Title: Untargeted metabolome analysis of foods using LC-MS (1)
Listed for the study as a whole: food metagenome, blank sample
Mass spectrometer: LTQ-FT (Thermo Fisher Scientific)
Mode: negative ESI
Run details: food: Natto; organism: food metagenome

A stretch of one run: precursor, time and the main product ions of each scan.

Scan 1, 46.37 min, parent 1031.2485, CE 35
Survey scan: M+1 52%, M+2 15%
415.1047(156)
515.0692(999)
925.6144(57)
969.3552(86)
986.5927(164)
987.5985(167)
995.3745(112)
1000.4722(68)
1001.5833(54)
1009.5281(74)
1011.8845(177)
1012.6980(592)
1013.4703(767)
1014.2023(70)

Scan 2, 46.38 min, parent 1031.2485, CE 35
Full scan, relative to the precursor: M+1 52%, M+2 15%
969.5981(55)
970.4479(39)
982.5886(45)
987.6119(222)
988.6307(108)
995.7976(61)
1000.7875(119)
1001.6376(97)
1002.7091(43)
1009.6133(71)
1010.5690(40)
1012.1929(78)
1013.4890(999)
1014.4994(330)

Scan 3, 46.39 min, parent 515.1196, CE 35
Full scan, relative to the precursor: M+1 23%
253.0561(999)
254.0849(809)
415.1798(87)
416.1206(149)

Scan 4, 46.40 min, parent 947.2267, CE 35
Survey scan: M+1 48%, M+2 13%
802.3502(61)
803.5288(57)
833.4776(111)
886.3692(94)
900.2527(56)
903.7274(101)
904.6022(264)
912.3636(82)
916.4804(605)
917.5029(140)
918.4744(89)
929.4526(448)
930.4031(999)
931.2993(60)

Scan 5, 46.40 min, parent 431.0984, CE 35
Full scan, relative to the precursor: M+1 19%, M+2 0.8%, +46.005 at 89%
268.0662(999)
269.0554(761)
283.1701(20)
311.2417(104)
341.2154(48)

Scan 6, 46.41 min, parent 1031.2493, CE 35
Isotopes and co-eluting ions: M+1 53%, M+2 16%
414.7841(38)
515.0505(122)
857.3439(37)
987.5449(163)
988.5947(93)
991.7987(34)
995.4440(91)
996.4590(61)
1000.6626(96)
1001.6465(78)
1009.8494(79)
1011.9868(38)
1013.5530(999)
1014.5112(259)

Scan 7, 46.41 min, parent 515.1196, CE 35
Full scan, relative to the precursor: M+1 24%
253.0449(999)
254.1540(429)
414.4892(22)
415.1074(118)
416.2017(79)
497.2832(34)

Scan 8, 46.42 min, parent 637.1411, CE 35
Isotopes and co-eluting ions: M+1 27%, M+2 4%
226.0542(154)
280.1429(131)
314.2325(141)
315.2366(114)
508.3589(999)
509.3511(273)
522.3842(92)
575.3876(92)
593.3752(218)
594.4444(172)
607.4072(278)
608.4071(170)
619.3372(910)
620.3085(204)

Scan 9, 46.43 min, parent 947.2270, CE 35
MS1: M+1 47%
550.2123(63)
833.4036(104)
886.5147(100)
887.4245(69)
898.5241(91)
900.5484(65)
903.5209(236)
904.6545(208)
912.9745(83)
916.4586(799)
918.5605(145)
925.9384(62)
929.4540(694)
930.4309(999)

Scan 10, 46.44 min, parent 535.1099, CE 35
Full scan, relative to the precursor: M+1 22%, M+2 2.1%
167.0636(28)
172.9635(61)
191.0452(28)
193.0841(41)
297.1806(100)
341.0759(999)
359.1171(65)
367.0784(494)
434.2462(72)
435.3066(45)
490.3792(27)
504.4980(30)
516.3969(35)
517.2375(50)

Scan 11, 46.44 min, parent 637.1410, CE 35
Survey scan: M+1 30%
226.1117(113)
280.0358(133)
314.1694(180)
315.1581(165)
508.3802(906)
509.4651(186)
522.4474(89)
575.5818(72)
593.4391(267)
594.4609(112)
607.3710(240)
608.5292(93)
619.3514(999)
620.3247(217)

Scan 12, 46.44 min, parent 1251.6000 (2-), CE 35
587.5219(161)
605.5693(148)
719.5367(242)
763.5571(271)
835.5170(175)
881.5994(420)
907.4138(265)
925.4725(999)
1027.5359(390)
1043.5127(459)
1105.5607(174)
1189.5359(789)
1232.6449(171)
1233.5232(599)

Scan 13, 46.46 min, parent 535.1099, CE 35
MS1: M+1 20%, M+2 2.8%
167.1057(39)
172.9853(89)
192.9851(37)
235.1624(39)
297.0568(99)
323.1900(38)
341.0734(999)
359.1782(86)
367.0569(546)
434.1904(40)
435.2557(46)
490.3243(25)
516.4697(34)
517.2789(34)

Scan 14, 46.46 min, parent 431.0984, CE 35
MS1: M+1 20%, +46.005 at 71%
268.0583(999)
269.0875(714)
283.1746(28)
300.0517(38)
311.1205(90)
325.2398(44)
341.1295(40)

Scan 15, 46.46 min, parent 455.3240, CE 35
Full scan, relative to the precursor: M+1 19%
129.0077(260)
130.0868(448)
149.9476(47)
194.1240(603)
199.1609(45)
209.2129(99)
223.1735(160)
228.1609(285)
243.2277(392)
298.3598(93)
324.1821(306)
342.3234(133)
393.4483(55)
411.4582(999)

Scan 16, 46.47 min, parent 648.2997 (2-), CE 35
214.0524(107)
241.1158(80)
257.1773(83)
388.1941(213)
501.4258(132)
519.5143(76)
603.3775(447)
604.4608(189)
617.5970(305)
618.6074(91)
625.3391(111)
629.4273(294)
630.3848(999)
639.0018(156)

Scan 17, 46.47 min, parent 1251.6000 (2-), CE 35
587.4759(93)
605.4964(126)
719.5432(164)
763.4528(236)
835.4586(123)
881.4658(326)
907.4609(107)
925.5332(999)
1027.5751(290)
1043.4407(250)
1105.5754(147)
1189.5153(651)
1232.7853(180)
1233.5754(577)

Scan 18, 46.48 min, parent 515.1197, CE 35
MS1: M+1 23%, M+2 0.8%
253.0447(999)
415.0949(114)

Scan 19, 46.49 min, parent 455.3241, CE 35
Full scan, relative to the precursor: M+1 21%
128.9715(280)
130.0470(569)
194.0456(796)
199.2537(59)
223.1678(276)
228.2377(348)
240.1282(53)
243.1726(600)
280.3373(199)
324.2755(382)
342.3674(142)
393.3640(89)
411.4404(999)
437.2443(63)

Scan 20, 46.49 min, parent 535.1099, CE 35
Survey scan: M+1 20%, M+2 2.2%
166.9990(34)
172.9767(77)
191.0690(26)
193.1317(32)
261.0491(25)
297.0897(129)
323.0816(46)
341.0531(999)
359.1141(76)
367.0718(602)
434.2033(33)
435.2889(44)
504.4749(26)
517.2568(60)

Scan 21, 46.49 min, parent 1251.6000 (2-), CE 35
605.5193(190)
673.5149(138)
719.4122(264)
763.5145(279)
835.4440(131)
881.4116(420)
907.4908(130)
925.5049(999)
1027.6033(377)
1043.5031(243)
1105.6381(250)
1189.6201(830)
1232.4915(163)
1233.4639(738)

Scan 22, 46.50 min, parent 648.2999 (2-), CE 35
257.2082(110)
388.3316(357)
389.4618(151)
459.1700(123)
501.5281(166)
502.4257(108)
571.4178(127)
603.3668(999)
612.2321(168)
617.4658(326)
618.3286(150)
629.4257(726)
630.4346(932)
638.8940(128)

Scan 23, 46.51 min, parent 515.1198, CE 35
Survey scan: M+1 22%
253.0722(999)
415.1463(100)

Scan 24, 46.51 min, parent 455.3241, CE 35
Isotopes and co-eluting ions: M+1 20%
129.0115(299)
130.0366(522)
150.0132(41)
194.0686(695)
199.0687(64)
223.1805(205)
228.1349(282)
243.2525(451)
280.3337(171)
324.1714(261)
341.7484(49)
342.4229(94)
393.4099(62)
411.3966(999)

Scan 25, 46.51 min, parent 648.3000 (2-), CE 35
292.2342(159)
380.0256(86)
388.3761(253)
406.3698(99)
501.8906(308)
518.3705(110)
519.4709(110)
603.4448(999)
604.4555(167)
612.3582(237)
617.4429(512)
625.2610(171)
629.5131(594)
630.4982(687)

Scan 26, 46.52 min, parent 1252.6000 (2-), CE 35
605.3806(105)
763.4870(144)
835.5541(92)
881.5089(198)
907.4045(112)
925.4717(580)
926.4158(179)
1027.5449(203)
1043.4758(165)
1189.5542(464)
1190.6345(226)
1233.5388(470)
1234.5569(275)
1968.7557(999)

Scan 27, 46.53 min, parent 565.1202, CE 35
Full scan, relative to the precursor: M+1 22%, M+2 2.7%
172.9247(69)
193.1522(27)
197.0216(54)
261.1719(20)
265.1329(36)
323.1447(42)
327.1169(103)
341.1548(79)
367.0439(551)
371.0325(999)
372.1683(35)
389.1813(88)
397.1136(37)
547.1451(83)

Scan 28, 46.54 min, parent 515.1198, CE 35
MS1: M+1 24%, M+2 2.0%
253.0556(999)
414.9969(132)

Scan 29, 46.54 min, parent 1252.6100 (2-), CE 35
605.3352(197)
763.4663(210)
835.5956(166)
881.4895(381)
907.4879(245)
925.4833(999)
926.5511(383)
1027.5256(340)
1043.4484(253)
1044.5991(175)
1189.6072(671)
1190.5709(234)
1233.5842(678)
1234.5269(301)

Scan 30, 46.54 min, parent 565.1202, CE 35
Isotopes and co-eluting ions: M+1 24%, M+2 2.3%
172.9705(73)
193.0541(40)
197.1517(58)
265.1646(34)
323.0995(38)
327.2043(96)
341.1622(68)
367.1078(556)
368.1105(27)
371.0622(999)
372.1663(37)
389.1229(68)
397.2119(33)
547.1160(91)

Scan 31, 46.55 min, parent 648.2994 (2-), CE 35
241.1459(66)
257.0510(38)
388.2271(174)
455.2219(43)
501.3344(81)
535.4315(52)
604.4075(237)
612.3861(53)
617.8647(63)
618.5529(80)
619.5529(65)
625.4766(317)
630.4351(999)
631.3908(120)

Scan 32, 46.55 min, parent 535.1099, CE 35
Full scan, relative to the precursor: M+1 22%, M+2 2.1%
173.0172(74)
193.0854(36)
297.0969(98)
323.2379(39)
341.1186(999)
342.1341(44)
359.1197(87)
367.1413(545)
435.2957(114)
491.3184(64)
492.3542(38)
505.2938(63)
517.2043(130)
518.3719(61)

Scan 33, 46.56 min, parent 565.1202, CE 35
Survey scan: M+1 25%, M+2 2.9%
173.0055(58)
190.9228(29)
193.1253(28)
197.0027(57)
265.1969(36)
323.1731(35)
327.2084(109)
341.1884(60)
367.1677(513)
371.0507(999)
389.1662(73)
397.1427(40)
546.4294(33)
547.2335(97)

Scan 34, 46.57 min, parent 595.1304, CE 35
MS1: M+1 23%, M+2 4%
172.9205(83)
191.0357(54)
196.9938(74)
223.1232(107)
265.0993(74)
327.1215(156)
353.2065(65)
371.1203(750)
389.1248(171)
397.1087(999)
550.3260(56)
564.2664(39)
576.3026(126)
577.3580(154)

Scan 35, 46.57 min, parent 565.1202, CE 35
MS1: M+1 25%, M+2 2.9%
173.0447(58)
193.0923(28)
197.1299(50)
265.1476(44)
323.2305(35)
327.1299(87)
341.2123(71)
367.1248(488)
368.0677(27)
371.0662(999)
389.1971(63)
397.0704(35)
522.3796(24)
547.0693(100)

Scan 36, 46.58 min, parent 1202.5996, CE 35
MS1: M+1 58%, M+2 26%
723.5027(150)
741.5426(202)
758.3879(52)
838.2965(50)
936.5060(49)
1166.5022(180)
1183.9510(146)
1184.5551(999)
1185.3986(23)

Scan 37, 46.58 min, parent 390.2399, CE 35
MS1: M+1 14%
147.0490(163)
164.0789(999)
225.2239(204)
242.1787(373)
259.2621(28)
277.2203(32)
346.3482(469)

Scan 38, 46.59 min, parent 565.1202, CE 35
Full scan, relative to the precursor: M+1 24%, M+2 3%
173.0357(67)
193.0136(38)
197.0837(70)
261.0519(35)
265.1691(70)
323.1068(44)
327.1741(86)
341.1462(106)
367.0919(608)
371.0524(999)
389.1420(113)
397.1329(42)
546.3731(38)
547.2368(102)

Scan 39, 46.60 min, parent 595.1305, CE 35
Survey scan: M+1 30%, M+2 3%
172.9076(77)
191.0271(60)
197.0876(74)
223.1148(124)
265.0981(90)
327.2124(146)
353.0826(101)
371.1189(888)
389.1401(225)
397.1384(999)
433.1935(65)
550.4583(158)
576.3262(210)
577.2763(176)

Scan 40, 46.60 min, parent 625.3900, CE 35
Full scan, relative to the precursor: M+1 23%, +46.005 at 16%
544.5751(68)
581.4592(999)
607.4918(38)

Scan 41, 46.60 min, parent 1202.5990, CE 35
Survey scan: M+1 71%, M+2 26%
442.2884(28)
723.4323(160)
740.4729(27)
741.5417(162)
758.4342(58)
838.5095(44)
1166.4618(118)
1184.4530(999)

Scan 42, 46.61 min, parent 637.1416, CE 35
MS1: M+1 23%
228.0166(208)
261.1145(142)
314.1216(717)
390.3313(146)
520.5213(340)
521.3402(507)
524.3648(119)
528.6761(142)
576.8497(154)
592.4397(558)
606.2391(418)
618.2757(999)
619.4274(502)
627.6268(375)

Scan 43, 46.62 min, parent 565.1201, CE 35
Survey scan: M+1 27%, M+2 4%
172.9109(71)
191.0756(33)
193.0989(48)
197.0194(71)
261.1487(37)
265.1247(61)
323.1659(24)
327.1967(113)
341.1442(87)
367.1016(570)
371.0702(999)
389.1403(87)
397.1436(70)
547.1086(93)

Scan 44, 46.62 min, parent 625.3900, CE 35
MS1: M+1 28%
544.5204(44)
581.4692(999)
607.3010(32)

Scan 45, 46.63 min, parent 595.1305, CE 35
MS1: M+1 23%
223.0155(125)
265.0254(77)
327.1234(170)
353.0981(81)
371.0860(999)
389.1636(201)
397.0886(735)
480.3187(89)
550.3636(297)
551.4183(125)
564.3738(145)
565.3594(98)
576.3226(483)
577.1323(364)

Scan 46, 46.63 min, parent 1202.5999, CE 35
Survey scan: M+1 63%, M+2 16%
723.5129(177)
740.6238(39)
741.4725(195)
758.4496(50)
838.4104(58)
966.5951(22)
1166.4937(132)
1184.4508(999)

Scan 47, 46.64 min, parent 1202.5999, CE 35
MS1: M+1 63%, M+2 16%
723.4268(151)
724.5583(25)
740.4824(22)
741.4460(169)
742.3850(39)
758.4752(62)
838.3164(60)
1166.4395(116)
1167.6077(35)
1184.5134(999)
1185.4912(210)

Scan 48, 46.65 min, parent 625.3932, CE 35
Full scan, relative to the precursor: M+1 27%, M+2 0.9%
581.4303(999)
607.3803(27)

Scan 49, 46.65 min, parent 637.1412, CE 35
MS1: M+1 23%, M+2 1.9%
314.3074(175)
508.4167(225)
519.4578(116)
520.3857(188)
521.4591(258)
522.3781(87)
530.4915(93)
592.4872(465)
593.4337(343)
600.3063(110)
606.1235(89)
606.7463(130)
618.4194(999)
619.3522(582)

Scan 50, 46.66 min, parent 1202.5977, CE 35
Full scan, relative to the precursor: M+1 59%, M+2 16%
442.2661(22)
723.4416(141)
724.5953(29)
740.6458(31)
741.4862(151)
742.4256(31)
758.4787(63)
838.3861(48)
1166.4084(119)
1167.4001(25)
1184.4773(999)
1185.4813(217)

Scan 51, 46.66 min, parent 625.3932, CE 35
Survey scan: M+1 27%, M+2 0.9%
544.6904(26)
581.4831(999)
582.4479(336)

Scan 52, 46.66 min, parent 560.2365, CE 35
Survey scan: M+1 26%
241.1952(332)
258.1621(61)
260.1274(120)
261.1406(484)
298.2317(75)
318.2462(330)
378.2715(194)
396.3418(191)
429.1177(268)
479.3817(166)
516.2878(68)
530.4081(68)
541.5580(152)
542.2952(999)

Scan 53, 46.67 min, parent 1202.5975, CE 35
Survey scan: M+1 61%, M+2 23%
723.4635(136)
724.4837(27)
741.4811(178)
742.4767(32)
758.4844(55)
838.4126(57)
1166.4951(112)
1167.5929(25)
1184.5347(999)
1185.4792(198)

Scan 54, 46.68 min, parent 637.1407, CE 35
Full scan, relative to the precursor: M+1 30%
314.2252(220)
507.2720(83)
508.3285(285)
512.4938(99)
521.3735(459)
522.3999(276)
548.4196(126)
592.4608(475)
593.4897(226)
601.5161(87)
606.3776(252)
607.5095(120)
618.3435(999)
619.1750(512)

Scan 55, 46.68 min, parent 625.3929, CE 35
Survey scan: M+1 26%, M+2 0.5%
581.4569(999)
582.5173(329)

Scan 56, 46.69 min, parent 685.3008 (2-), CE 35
461.1680(79)
523.1414(80)
569.6857(67)
570.4030(70)
623.4559(101)
640.5300(151)
641.5171(999)
649.3024(117)
653.3483(55)
654.6267(77)
655.4594(96)
662.3078(70)
666.3228(60)
667.4140(964)

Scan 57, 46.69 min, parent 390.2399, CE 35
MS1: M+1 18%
130.0700(120)
146.9035(199)
164.0152(999)
225.2347(248)
242.2384(369)
259.1563(90)
277.2618(30)
345.8215(33)
360.3362(30)

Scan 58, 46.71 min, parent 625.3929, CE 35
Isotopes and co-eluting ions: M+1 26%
581.4453(999)
582.4600(322)

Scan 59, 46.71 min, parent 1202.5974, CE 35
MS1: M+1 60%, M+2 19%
723.5063(52)
724.4711(94)
741.4980(72)
742.4532(110)
758.5604(22)
759.4836(39)
839.4709(48)
967.4044(22)
1167.4453(143)
1185.5173(999)
1186.4868(98)

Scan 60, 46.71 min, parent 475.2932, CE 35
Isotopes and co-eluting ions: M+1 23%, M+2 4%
147.0203(127)
164.0656(837)
180.1335(95)
209.0929(47)
219.2071(39)
228.1331(179)
263.2284(126)
271.1414(42)
309.2710(110)
310.3091(53)
327.2097(84)
362.4380(31)
431.3767(999)
445.3068(38)

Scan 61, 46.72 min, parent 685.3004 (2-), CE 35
427.6474(72)
570.5157(80)
571.4407(85)
597.3798(66)
623.4484(148)
640.3268(199)
641.4633(650)
645.3666(85)
654.8110(122)
655.7277(132)
662.5178(81)
663.8854(111)
667.2282(999)
668.1954(156)

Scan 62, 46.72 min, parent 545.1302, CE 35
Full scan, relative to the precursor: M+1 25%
227.2367(32)
261.2157(20)
267.1642(41)
283.0612(130)
306.9163(23)
313.1948(26)
326.3346(21)
334.1121(30)
413.3809(72)
456.3590(22)
500.2841(70)
514.4849(100)
526.3677(999)
527.4890(50)

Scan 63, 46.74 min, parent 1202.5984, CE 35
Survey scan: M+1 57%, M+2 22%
723.4233(54)
724.4398(107)
741.5541(71)
742.4589(92)
758.4893(22)
759.5338(44)
839.4777(41)
1167.4703(128)
1185.4741(999)
1186.5520(91)

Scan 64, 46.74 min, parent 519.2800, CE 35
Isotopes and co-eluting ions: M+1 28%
214.1525(57)
241.1726(57)
242.2144(56)
257.1678(33)
258.1637(106)
277.3141(52)
388.3185(104)
457.3528(23)
475.4337(25)
501.3196(999)

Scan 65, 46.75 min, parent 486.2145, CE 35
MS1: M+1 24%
156.9557(32)
225.0905(59)
242.0706(999)
254.0746(148)
313.2426(68)
356.6708(56)
357.3293(535)
371.1080(240)
441.2902(32)
442.2472(146)
467.4252(42)
468.4088(22)

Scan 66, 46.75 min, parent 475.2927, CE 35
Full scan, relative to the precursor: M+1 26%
147.0002(124)
163.9962(858)
180.1432(76)
209.2110(43)
219.1590(59)
228.2095(195)
263.1861(184)
266.2646(38)
309.2840(164)
310.2279(47)
327.1611(154)
362.3378(61)
431.3569(999)
457.3612(53)

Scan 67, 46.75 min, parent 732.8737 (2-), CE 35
316.2397(49)
565.4321(319)
566.0357(82)
657.8966(49)
667.0744(324)
688.5319(87)
689.4982(66)
706.7808(39)
714.4736(213)
715.6301(350)
724.0915(537)
1051.5811(55)
1131.5721(999)
1132.5901(366)

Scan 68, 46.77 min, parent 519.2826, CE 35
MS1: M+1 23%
214.1158(56)
241.1501(47)
242.1820(60)
257.1689(36)
258.1982(81)
277.2390(62)
344.3336(21)
388.3409(86)
457.3771(26)
501.3218(999)

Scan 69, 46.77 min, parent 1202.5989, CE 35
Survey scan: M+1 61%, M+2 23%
723.4862(58)
724.4838(92)
741.6347(68)
742.4775(90)
759.4661(44)
839.4010(42)
967.5248(21)
1167.4962(115)
1185.4739(999)
1186.4880(98)

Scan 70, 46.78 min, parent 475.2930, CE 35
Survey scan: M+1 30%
147.0384(141)
163.1924(34)
164.0100(871)
180.1289(85)
209.2628(41)
219.2406(47)
228.1548(152)
263.2594(185)
309.3116(139)
310.1525(45)
327.3297(95)
362.3431(49)
431.3663(999)
457.3177(37)

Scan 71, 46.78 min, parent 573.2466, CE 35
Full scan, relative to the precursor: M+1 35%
212.1360(105)
225.0113(754)
262.2365(244)
300.1938(96)
329.0673(999)
341.1775(89)
354.2257(525)
444.3739(305)
458.2808(191)
528.3416(209)
542.3309(58)
543.4258(78)
554.3255(141)
555.4034(112)

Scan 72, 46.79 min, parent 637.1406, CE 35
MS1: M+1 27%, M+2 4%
277.2359(175)
383.4243(221)
506.3456(228)
508.2903(179)
522.2960(419)
523.1946(223)
559.3104(148)
577.8383(304)
593.5735(999)
594.4949(957)
601.4243(290)
607.4543(578)
619.3412(950)
620.3127(585)

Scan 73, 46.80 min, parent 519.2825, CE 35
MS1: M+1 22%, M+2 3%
214.1950(49)
241.1607(53)
242.2436(48)
257.1552(34)
258.2008(55)
277.1643(45)
370.2152(21)
388.2005(87)
457.4531(22)
501.3432(999)

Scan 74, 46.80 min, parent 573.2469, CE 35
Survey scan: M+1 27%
212.0264(113)
225.0397(636)
262.2740(188)
299.2198(59)
300.1988(58)
329.1808(999)
341.1467(109)
354.1491(483)
444.2773(267)
458.0401(205)
511.3831(49)
528.3876(75)
554.3026(78)
555.4437(99)

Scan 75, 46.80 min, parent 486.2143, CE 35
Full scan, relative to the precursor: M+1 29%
225.1566(46)
242.0707(999)
254.0809(164)
313.3525(46)
357.2096(590)
371.1489(303)
441.3497(21)
442.3369(137)
467.3390(21)

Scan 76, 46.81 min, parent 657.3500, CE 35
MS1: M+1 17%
298.2030(35)
314.3059(55)
358.2631(33)
397.3486(85)
415.2294(57)
443.2850(33)
526.3288(63)
544.4810(35)
595.3794(75)
613.3865(999)
626.4759(55)
633.6622(140)
638.4199(72)
639.3475(231)

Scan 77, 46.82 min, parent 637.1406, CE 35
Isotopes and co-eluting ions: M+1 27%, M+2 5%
277.3184(237)
278.1839(182)
364.3335(140)
409.0264(133)
487.5716(116)
506.6793(124)
507.5346(84)
508.4174(243)
522.3672(321)
593.4813(999)
594.5237(502)
607.3024(212)
619.3893(705)
620.4659(275)

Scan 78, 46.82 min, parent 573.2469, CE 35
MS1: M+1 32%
212.0999(125)
225.1200(744)
262.1906(116)
300.2200(83)
329.1039(999)
341.0938(119)
354.1650(551)
444.3528(307)
458.2032(231)
528.3305(103)
529.3799(61)
543.3820(68)
554.3953(82)
555.3730(116)

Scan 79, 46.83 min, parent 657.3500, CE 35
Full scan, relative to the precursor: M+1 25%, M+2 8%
314.2512(54)
358.3517(37)
371.2889(50)
397.3618(90)
415.4063(39)
513.2982(36)
526.2786(66)
544.4318(50)
595.4495(47)
613.4388(999)
626.4775(57)
633.5217(174)
638.4767(85)
639.3902(204)

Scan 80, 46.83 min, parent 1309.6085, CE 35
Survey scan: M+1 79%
835.4476(585)
881.5560(215)
925.5441(366)
949.5420(422)
967.4442(422)
1043.5033(301)
1147.6704(323)
1187.4583(175)
1205.6116(999)
1249.5472(156)
1267.2009(143)
1267.8297(370)
1290.6611(238)
1291.5212(595)

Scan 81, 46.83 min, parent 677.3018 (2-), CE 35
561.3426(46)
571.3119(105)
572.4985(63)
624.3960(275)
632.4617(186)
633.4958(372)
642.4040(161)
646.6377(74)
647.5970(99)
653.6269(57)
654.4607(350)
658.3591(666)
659.3672(999)
1309.5374(229)

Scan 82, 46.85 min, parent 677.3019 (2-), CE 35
560.1188(41)
561.5145(41)
571.3658(109)
572.4341(55)
624.3542(141)
632.4998(108)
633.4005(296)
642.3510(172)
646.4517(80)
647.5361(84)
654.2939(182)
658.3782(555)
659.3629(999)
1309.5543(104)

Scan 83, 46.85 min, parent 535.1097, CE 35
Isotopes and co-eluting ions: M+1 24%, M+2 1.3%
173.0517(89)
186.1115(65)
291.1516(137)
297.1473(83)
323.0836(50)
341.1686(999)
359.1031(114)
367.0831(535)
450.2858(82)
463.2556(71)
491.2979(56)
504.4311(52)
516.3785(57)
517.3931(97)

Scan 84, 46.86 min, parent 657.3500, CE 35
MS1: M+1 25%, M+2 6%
276.2393(33)
314.3798(58)
358.3021(41)
371.2237(54)
397.2880(78)
415.3099(61)
510.3765(36)
526.3716(75)
595.3306(67)
613.4159(999)
626.5496(39)
633.6515(171)
638.4220(50)
639.4205(219)

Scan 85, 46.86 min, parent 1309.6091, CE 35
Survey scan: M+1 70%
835.5555(403)
881.4613(210)
925.6105(319)
949.4761(310)
967.4875(352)
985.5459(114)
1025.5771(111)
1043.5205(395)
1147.5378(323)
1187.5919(123)
1205.5535(999)
1249.5613(107)
1267.6638(388)
1291.6221(655)

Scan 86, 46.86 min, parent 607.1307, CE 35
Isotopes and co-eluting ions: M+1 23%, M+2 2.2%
197.0428(156)
261.1379(117)
336.2088(129)
413.0347(376)
450.4074(163)
545.4914(276)
547.1388(639)
562.4143(329)
563.3425(333)
576.4258(294)
577.4608(246)
588.3339(999)
589.4160(836)
597.4838(107)

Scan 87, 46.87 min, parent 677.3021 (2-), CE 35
561.4743(40)
571.3585(119)
572.4511(47)
624.3284(654)
632.4676(94)
633.4050(661)
642.3287(141)
646.6277(51)
647.5545(51)
654.2592(988)
658.3124(657)
659.3751(999)
1249.5834(71)
1309.5786(638)

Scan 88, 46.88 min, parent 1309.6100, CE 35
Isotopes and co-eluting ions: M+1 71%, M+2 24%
673.5168(139)
835.4432(527)
881.5015(183)
925.4603(291)
949.3931(351)
967.5112(304)
1025.5718(130)
1043.4594(309)
1147.5946(199)
1187.5233(183)
1205.5444(999)
1267.6011(376)
1290.8375(159)
1291.5322(581)

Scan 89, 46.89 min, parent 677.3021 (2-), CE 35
552.4195(23)
624.3698(583)
624.9924(126)
633.5002(742)
642.3630(43)
647.4863(26)
654.3748(999)
659.3486(434)
660.4818(24)
1249.6279(83)
1309.5543(500)
1310.5630(120)

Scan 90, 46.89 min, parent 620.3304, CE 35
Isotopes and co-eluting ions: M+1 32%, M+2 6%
214.1456(44)
257.1700(110)
275.2014(73)
388.2766(999)
445.3795(49)
489.1471(54)
558.3355(125)
575.7650(40)
576.4362(334)
601.4229(47)
602.3564(343)

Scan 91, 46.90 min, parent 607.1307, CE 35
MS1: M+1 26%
193.0846(65)
197.0872(179)
217.1176(65)
261.0464(97)
265.1649(57)
408.9717(116)
413.0526(354)
503.2543(60)
547.0266(999)
562.4611(56)
563.4510(54)
576.3349(64)
588.3477(145)
589.3528(81)
